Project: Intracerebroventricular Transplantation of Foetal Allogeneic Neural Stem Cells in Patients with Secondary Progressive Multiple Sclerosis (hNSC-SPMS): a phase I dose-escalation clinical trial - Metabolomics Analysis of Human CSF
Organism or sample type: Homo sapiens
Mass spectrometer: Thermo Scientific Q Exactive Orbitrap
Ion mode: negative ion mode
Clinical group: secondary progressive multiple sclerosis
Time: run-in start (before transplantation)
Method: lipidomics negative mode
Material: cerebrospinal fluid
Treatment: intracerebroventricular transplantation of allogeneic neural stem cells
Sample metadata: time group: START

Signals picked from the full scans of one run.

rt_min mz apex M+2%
1.88 429.301 2.0e4 -
1.88 274.157 1.2e4 -
1.88 218.129 9.4e3 -
1.88 126.055 9.3e3 -
1.89 238.892 1.3e4 -
1.89 252.135 9.2e3 -
1.89 499.072 1.2e4 -
1.89 214.098 1.2e4 -
1.89 333.228 1.1e4 -
1.89 200.082 9.8e3 -
1.89 184.108 8.4e3 -
1.89 179.118 7.8e3 -
1.90 301.006 1.0e5 -
1.90 433.030 2.2e4 -
1.90 157.061 1.8e4 -
1.90 374.100 1.4e4 -
1.90 396.070 1.1e4 -
1.90 489.249 1.1e4 -
1.90 282.183 9.6e3 -
1.90 242.039 9.6e3 -
1.90 273.136 9.4e3 -
1.90 240.135 8.6e3 -
1.90 128.034 8.3e3 -
1.90 243.125 8.3e3 -
1.91 228.966 1.7e4 -
1.91 353.200 1.6e4 -
1.91 527.021 1.5e4 -
1.91 295.228 1.3e4 -
1.91 377.022 8.5e3 -
1.92 277.184 5.3e4 -
1.92 283.995 1.1e4 -
1.92 655.159 1.1e4 -
1.92 144.056 9.6e3 -
1.92 289.167 9.1e3 -
1.92 302.006 1.7e4 -
1.93 297.583 1.6e4 -
1.93 337.206 1.0e4 -
1.93 472.963 8.4e3 -
1.93 173.081 7.8e3 -
1.94 208.097 1.3e4 -
1.94 195.905 1.0e4 -
1.94 528.070 9.3e3 -
1.94 452.072 8.5e3 -
1.94 254.998 7.8e3 -
1.95 327.192 1.4e4 -
1.95 227.108 1.1e4 -
1.95 219.125 9.9e3 -
1.96 299.051 7.2e4 -
1.96 391.020 2.8e4 -
1.96 341.208 1.2e4 -
1.96 146.965 1.0e5 -
1.96 307.192 6.0e4 -
1.96 519.103 1.6e4 -
1.96 287.995 1.1e4 -
1.96 193.109 9.3e3 -
1.97 164.817 5.8e4 -
1.97 548.982 2.6e4 -
1.97 213.025 2.1e4 -
1.97 298.247 1.4e4 -
1.97 197.154 1.2e4 -
1.98 387.097 1.0e5 -
1.98 210.066 9.8e4 -
1.98 423.074 9.2e4 -
1.98 165.262 7.2e4 -
1.98 152.967 6.3e4 -
1.98 164.820 5.5e4 -
1.98 469.088 5.2e4 -
1.98 433.103 5.1e4 -
1.98 225.062 5.0e4 -
1.98 169.034 3.5e4 -
1.98 147.029 3.1e4 -
1.98 239.023 2.7e4 -
1.98 247.031 2.5e4 -
1.98 279.172 2.5e4 -
1.98 212.104 2.4e4 -
1.98 168.019 2.3e4 -
1.98 151.987 2.2e4 -
1.98 172.993 1.8e4 -
1.98 157.035 1.7e4 -
1.98 212.093 1.7e4 -
1.98 171.019 1.6e4 -
1.98 249.136 1.5e4 -
1.98 179.093 1.4e4 -
1.98 178.087 1.3e4 -
1.99 209.030 3.8e4 -
1.99 193.035 3.3e4 -
1.99 133.985 3.0e4 -
1.99 153.002 2.6e4 -
1.99 195.014 2.0e4 -
1.99 345.068 1.7e4 -
1.99 214.189 1.6e4 -
1.99 306.182 1.6e4 -
1.99 244.997 5.7e4 -
1.99 208.976 4.3e4 -
1.99 247.044 3.6e4 -
1.99 477.092 2.7e4 -
1.99 241.119 2.1e4 -
1.99 216.124 2.0e4 -
1.99 507.031 2.0e4 -
1.99 215.005 1.9e4 -
1.99 448.081 1.8e4 -
1.99 524.135 1.6e4 -
1.99 568.958 1.6e4 -
1.99 377.022 1.4e4 -
2.00 479.108 1.2e5 24
2.00 419.051 1.1e5 -
2.00 319.033 9.4e4 -
2.00 304.965 8.0e4 -
2.00 226.987 7.9e4 -
2.00 345.032 7.1e4 -
2.00 434.067 6.8e4 -
2.00 457.064 5.6e4 -
2.00 389.879 5.2e4 -
2.00 509.009 4.6e4 -
2.00 388.271 4.4e4 -
2.00 509.064 4.0e4 -
2.00 202.029 3.9e4 -
2.00 566.956 3.7e4 -
2.00 154.946 3.6e4 -
2.00 287.045 3.6e4 -
2.00 471.066 3.6e4 -
2.00 493.124 3.5e4 -
2.00 379.001 3.3e4 -
2.00 507.139 3.1e4 -
2.00 563.956 3.0e4 -
2.00 565.957 2.7e4 -
2.00 581.048 2.6e4 -
2.00 549.962 2.6e4 -
2.00 560.958 2.4e4 -
2.00 188.010 2.4e4 -
2.00 548.961 2.4e4 -
2.00 227.140 2.3e4 -
2.00 388.862 2.3e4 -
2.00 596.101 2.3e4 -
2.00 257.240 2.2e4 -
2.00 474.093 2.2e4 -
2.00 284.992 2.2e4 -
2.00 546.961 2.1e4 -
2.00 158.081 2.1e4 -
2.00 165.099 2.1e4 -
2.00 439.076 1.9e4 -
2.00 544.963 1.8e4 -
2.00 301.031 1.8e4 -
2.00 466.112 1.7e4 -
2.00 431.087 1.6e4 -
2.00 417.210 1.5e4 -
2.00 127.050 1.3e4 -
2.01 159.947 9.5e4 -
2.01 429.047 8.5e4 -
2.01 454.068 8.5e4 -
2.01 316.057 6.9e4 -
2.01 505.052 6.2e4 -
2.01 309.175 3.9e4 -
2.01 473.109 3.8e4 -
2.01 550.962 3.6e4 -
2.01 313.658 3.5e4 -
2.01 488.108 3.5e4 -
2.01 232.924 3.4e4 -
2.01 297.582 2.6e4 -
2.01 149.059 2.4e4 -
2.01 417.286 2.3e4 -
2.01 284.975 2.1e4 -
2.01 235.145 2.1e4 -
2.01 158.860 2.1e4 -
2.01 270.252 1.8e4 -
2.01 489.110 1.8e4 -
2.01 279.164 1.8e4 -
2.01 481.088 1.8e4 -
2.02 179.906 6.4e4 -
2.02 389.291 3.5e4 -
2.02 188.129 2.8e4 -
2.02 489.002 2.6e4 -
2.02 434.320 2.4e4 -
2.02 152.082 2.3e4 -
2.02 264.983 2.1e4 -
2.02 327.192 1.9e4 -
2.02 174.113 1.9e4 -
2.02 144.102 1.7e4 -
2.02 302.985 1.6e4 -
2.02 528.071 1.5e4 -
2.02 198.077 1.4e4 -
2.02 237.044 1.0e4 -
2.03 137.026 4.0e4 -
2.03 197.129 4.0e4 -
2.03 281.016 3.1e4 -
2.03 353.201 3.1e4 -
2.03 367.213 2.9e4 -
2.03 270.216 2.5e4 -
2.03 341.073 1.7e4 -
2.03 231.143 1.2e4 -
2.03 264.172 1.2e4 -
2.03 222.113 1.1e4 -
2.03 301.041 7.4e4 -
2.03 173.024 2.8e4 -
2.03 202.987 2.8e4 -
2.03 237.124 2.2e4 -
2.03 225.186 1.7e4 -
2.03 231.135 1.5e4 -
2.04 349.055 2.6e4 -
2.04 224.129 2.5e4 -
2.04 221.154 2.1e4 -
2.04 239.201 2.0e4 -
2.04 265.156 1.9e4 -
2.04 596.122 1.8e4 -
2.04 283.228 1.7e4 -
2.04 264.136 1.6e4 -
2.04 156.066 1.6e4 -
2.05 203.093 1.4e4 -
2.06 301.145 1.7e4 -
2.06 148.051 1.5e4 -
2.06 217.109 1.5e4 -
2.06 174.066 1.5e4 -
2.06 291.200 5.1e4 -
2.06 223.108 1.8e4 -
2.06 156.102 1.8e4 -
2.06 194.118 1.6e4 -
2.06 280.167 1.5e4 -
2.06 202.108 1.5e4 -
2.06 189.103 1.3e4 -
2.06 131.060 1.3e4 -
2.06 278.151 1.3e4 -
2.06 465.093 1.1e4 -
2.07 233.154 8.9e4 -
2.07 165.066 3.3e4 -
2.07 180.102 3.2e4 -
2.07 281.151 1.6e4 -
2.07 191.118 1.5e4 -
2.07 282.986 1.5e4 -
2.07 222.976 1.3e4 -
2.07 156.894 1.3e4 -
2.07 245.151 1.3e4 -
2.07 198.124 1.3e4 -
2.07 208.097 1.2e4 -
2.08 171.019 1.5e4 -
2.08 215.093 1.2e4 -
2.08 195.077 1.0e4 -
2.08 247.170 1.9e4 -
2.08 183.077 1.5e4 -
2.08 217.039 1.4e4 -
2.08 232.109 1.3e4 -
2.09 240.871 1.6e4 -
2.09 525.060 1.3e4 -
2.09 321.210 1.1e4 -
2.10 315.022 2.1e4 -
2.10 156.980 1.5e4 -
2.10 126.055 1.2e4 -
2.10 263.152 1.2e4 -
2.10 267.135 1.7e4 -
2.10 387.061 1.4e4 -
2.10 229.144 1.1e4 -
2.11 259.119 3.3e4 -
2.11 157.061 1.9e4 -
2.11 255.172 1.4e4 -
2.11 133.040 1.0e4 -
2.11 145.076 8.8e3 -
2.12 473.283 2.9e4 -
2.12 272.151 1.5e4 -
2.12 180.077 1.3e4 -
2.12 187.097 1.2e4 -
2.12 219.113 2.5e4 -
2.12 573.091 1.6e4 -
2.12 238.156 1.4e4 -
2.12 599.321 1.3e4 -
2.12 301.167 1.2e4 -
2.12 226.119 1.1e4 -
2.12 159.102 1.1e4 -
2.12 277.218 1.0e4 -
2.13 327.094 3.2e4 -
2.13 311.063 1.9e4 -
2.13 250.145 1.3e4 -
2.13 253.156 1.3e4 -
2.13 308.162 1.0e4 -
2.14 243.953 1.9e4 -
2.14 434.012 1.5e4 -
2.14 555.350 1.4e4 -
2.14 375.181 1.3e4 -
2.14 191.093 1.3e4 -
2.14 229.109 1.2e4 -
2.14 178.087 1.1e4 -
2.14 132.056 1.1e4 -
2.14 295.228 1.4e4 -
2.15 530.049 2.4e4 -
2.15 390.312 1.3e4 -
2.16 580.363 2.1e4 -
2.16 260.141 1.4e4 -
2.16 199.108 1.3e4 -
2.16 203.093 1.2e4 -
2.16 182.118 1.2e4 -
2.16 257.176 1.1e4 -
2.16 664.055 2.3e4 -
2.16 503.031 2.2e4 -
2.16 232.925 1.6e4 -
2.16 213.124 1.5e4 -
2.18 662.056 6.8e4 -
2.18 637.035 4.3e4 -
2.18 168.019 1.3e4 -
2.18 419.301 1.2e4 -
2.18 581.140 1.1e4 -
2.18 331.053 7.5e4 -
2.18 635.037 6.3e4 -
2.18 439.069 5.3e4 -
2.18 407.086 3.4e4 -
2.19 271.228 3.6e4 -
2.19 424.074 1.9e4 -
2.19 254.221 1.9e4 -
2.19 192.102 1.4e4 -
2.20 234.976 2.3e4 -
2.21 228.160 5.1e4 -
2.21 143.070 4.1e4 -
2.21 374.100 3.5e4 -
2.22 509.119 1.2e5 -
2.22 223.122 1.1e5 -
2.22 377.039 1.0e5 -
2.22 238.677 9.7e4 -
2.22 335.575 9.6e4 -
2.22 223.676 6.2e4 -
2.22 321.063 5.5e4 -
2.22 500.073 5.3e4 -
2.22 224.676 3.9e4 -
2.22 253.075 3.4e4 -
2.22 169.041 2.7e4 -
2.23 206.996 8.1e4 -
2.23 163.087 6.3e4 -
2.23 242.221 5.6e4 -
2.23 224.670 4.8e4 -
2.23 211.145 3.6e4 -
2.23 434.012 3.3e4 -
2.23 307.035 2.7e4 -
2.23 154.050 2.1e4 -
2.24 164.817 8.6e4 -
2.24 148.817 7.8e4 -
2.24 171.102 6.1e4 -
2.24 433.030 5.6e4 -
2.24 261.042 4.5e4 -
2.25 168.036 9.7e4 -
2.25 154.086 8.3e4 -
2.25 526.091 5.9e4 -
2.25 527.020 4.7e4 -
2.25 284.975 3.9e4 -
2.25 224.140 3.0e4 -
2.25 581.104 3.0e4 -
2.25 150.055 1.9e4 -
2.25 360.085 7.1e4 -
2.25 361.081 4.6e4 -
2.25 188.129 3.5e4 -
2.25 302.023 3.3e4 -
2.25 197.093 3.0e4 -
2.25 175.087 2.4e4 -
2.26 279.233 1.0e5 -
2.26 499.072 8.3e4 -
2.26 299.259 6.2e4 -
2.26 501.070 5.1e4 -
2.26 596.102 4.1e4 -
2.26 507.048 3.7e4 -
2.26 271.228 3.3e4 -
2.26 214.189 2.6e4 -
2.26 126.904 2.0e4 -
2.26 134.046 1.6e4 -
2.27 417.287 3.7e4 -
2.27 519.104 3.6e4 -
2.27 188.010 1.9e4 -
2.27 432.305 5.4e4 -
2.27 135.055 1.9e4 -
2.27 182.118 1.4e4 -
2.28 297.244 9.3e4 -
2.28 391.020 7.5e4 -
2.28 161.071 2.4e4 -
2.29 305.198 5.8e4 -
2.29 179.056 3.4e4 -
2.29 341.270 2.8e4 -
2.29 206.093 2.0e4 -
2.29 148.817 9.9e4 -
2.29 509.082 6.0e4 -
2.29 465.093 4.2e4 -
2.29 510.119 3.0e4 -
2.29 186.113 2.2e4 -
2.30 407.266 4.2e4 -
2.30 214.144 2.4e4 -
2.30 210.113 2.3e4 -
2.30 301.144 2.0e4 -
2.31 433.102 1.1e5 -
2.31 211.046 7.3e4 -
2.31 247.044 7.2e4 -
2.31 469.087 6.3e4 -
2.31 303.002 5.1e4 -
2.31 153.002 4.7e4 -
2.31 185.118 4.4e4 -
2.31 195.014 3.7e4 -
2.31 213.025 3.1e4 -
2.31 286.166 2.9e4 -
2.31 233.028 2.7e4 -
2.31 156.980 2.4e4 -
2.31 219.113 2.1e4 -
2.31 152.985 1.5e4 -
2.32 152.967 1.1e5 -
2.32 169.034 6.1e4 -
2.32 147.029 5.7e4 -
2.32 255.135 4.2e4 -
2.32 221.129 4.1e4 -
2.32 136.972 3.2e4 -
